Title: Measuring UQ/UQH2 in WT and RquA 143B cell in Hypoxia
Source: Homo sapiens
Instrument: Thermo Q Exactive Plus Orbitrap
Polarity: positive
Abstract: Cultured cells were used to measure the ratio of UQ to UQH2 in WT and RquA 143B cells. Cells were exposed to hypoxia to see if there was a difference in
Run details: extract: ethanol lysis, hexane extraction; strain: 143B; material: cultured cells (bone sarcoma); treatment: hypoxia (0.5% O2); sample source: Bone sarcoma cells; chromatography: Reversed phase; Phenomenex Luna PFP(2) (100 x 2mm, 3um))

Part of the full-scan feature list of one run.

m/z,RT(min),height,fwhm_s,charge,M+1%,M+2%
760.470,0.02,7.7e5,2,-,-,-
705.533,0.09,5.0e5,1,-,-,-
663.452,0.12,7.8e5,1,1,51,-
647.458,0.12,4.4e5,1,-,-,-
790.634,0.13,3.4e5,1,-,-,-
705.513,0.15,6.5e5,26,-,-,-
790.616,0.17,3.2e5,5,-,-,-
731.558,0.19,2.8e5,1,-,-,-
731.575,0.20,2.8e5,2,-,-,-
647.456,0.21,2.8e5,0,1,45,-
790.633,0.24,3.1e5,1,-,-,-
790.616,0.24,2.9e5,1,-,-,-
761.367,0.27,2.3e5,13,-,-,-
786.368,0.27,2.1e5,4,-,-,-
760.470,0.28,7.3e5,2,-,-,-
760.809,0.31,1.9e5,1,1,52,-
663.450,0.36,4.2e5,1,1,37,11
647.457,0.36,1.9e5,1,1,47,-
731.556,0.36,3.9e5,10,-,-,-
731.534,0.36,3.7e5,1,-,-,-
760.810,0.37,2.2e5,2,-,-,-
647.458,0.38,2.8e5,0,1,48,-
731.555,0.39,3.7e5,2,-,-,-
786.482,0.39,1.9e5,2,-,-,-
761.481,0.39,3.3e5,2,-,-,-
817.700,0.39,1.8e5,0,-,-,-
860.500,0.41,2.9e5,19,1,54,-
817.717,0.46,2.5e5,12,-,-,-
851.678,0.46,1.8e5,5,-,-,-
793.556,0.46,1.5e6,13,-,-,-
731.535,0.46,5.9e5,9,-,-,-
826.670,0.46,1.9e5,7,1,62,-
612.607,0.47,8.3e5,1,1,45,-
614.621,0.47,6.8e5,1,-,-,-
825.661,0.48,2.7e5,7,-,-,-
760.810,0.48,2.7e5,7,-,-,-
840.657,0.48,1.8e5,10,-,-,-
615.625,0.48,3.1e5,0,-,-,-
610.593,0.48,2.5e5,0,-,-,-
786.296,0.48,2.1e5,4,-,-,-
630.619,0.48,1.9e5,2,-,-,-
632.636,0.48,1.9e5,2,1,63,-
792.553,0.48,2.9e6,13,-,-,-
730.541,0.48,1.4e6,19,-,-,-
790.632,0.48,5.4e5,18,-,-,-
608.383,0.48,1.8e5,1,1,28,-
776.558,0.48,3.1e5,15,-,-,-
981.694,0.49,2.0e5,1,1,55,27
801.650,0.52,2.0e5,2,-,-,-
887.558,0.56,1.9e5,11,-,-,-
627.534,0.57,3.9e5,15,1,45,-
904.592,0.59,2.1e5,8,1,56,-
863.498,0.60,1.8e5,4,-,-,-
790.614,0.62,2.6e5,4,-,-,-
647.458,0.62,2.6e5,1,1,47,-
664.455,0.62,1.8e5,1,-,-,-
612.607,0.64,3.5e5,1,1,45,-
614.622,0.64,2.6e5,1,1,50,-
705.512,0.65,3.2e5,3,-,-,-
844.537,0.65,1.8e5,8,-,-,-
850.669,0.65,2.0e5,7,-,-,-
864.658,0.66,1.8e5,7,-,-,-
761.480,0.66,3.1e5,5,-,-,-
786.481,0.66,2.0e5,5,1,49,-
705.533,0.66,3.0e5,5,-,-,-
738.541,0.67,2.0e5,20,-,-,-
860.502,0.68,2.5e5,11,1,59,-
799.659,0.69,2.1e5,7,-,-,-
803.674,0.69,1.9e5,7,-,-,-
790.632,0.69,4.5e5,7,-,-,-
760.470,0.70,5.5e5,2,-,-,-
786.368,0.70,1.9e5,6,1,39,-
801.649,0.72,1.8e5,7,-,-,-
663.452,0.74,4.8e5,1,1,45,12
647.458,0.74,2.6e5,0,1,48,-
790.622,0.74,2.3e5,1,-,-,-
816.692,0.74,1.8e5,1,-,-,-
754.548,0.75,3.6e5,4,1,49,-
909.543,0.75,2.0e5,4,1,71,48
795.592,0.75,7.7e5,9,-,-,-
796.075,0.75,4.4e5,3,-,-,-
766.570,0.75,4.1e5,4,-,-,-
832.583,0.75,2.9e5,4,-,-,-
808.581,0.75,5.6e6,4,-,-,-
742.571,0.75,7.9e5,4,1,44,-
783.064,0.75,4.4e5,3,1,27,-
728.534,0.75,1.8e5,4,1,37,-
756.552,0.75,1.4e6,4,1,46,-
904.558,0.75,2.1e5,2,-,-,-
740.553,0.76,4.2e5,4,1,49,-
835.680,0.76,3.0e5,3,-,-,-
767.568,0.76,2.2e5,5,-,-,-
782.567,0.76,1.0e7,4,1,46,16
814.538,0.76,3.3e5,3,-,-,-
726.526,0.76,2.8e5,1,-,-,-
760.815,0.76,2.2e5,2,-,-,-
816.548,0.76,2.1e5,1,1,54,-
837.556,0.76,2.0e5,1,-,-,-
624.848,0.76,3.3e5,2,-,-,-
692.834,0.76,2.5e5,2,1,12,37
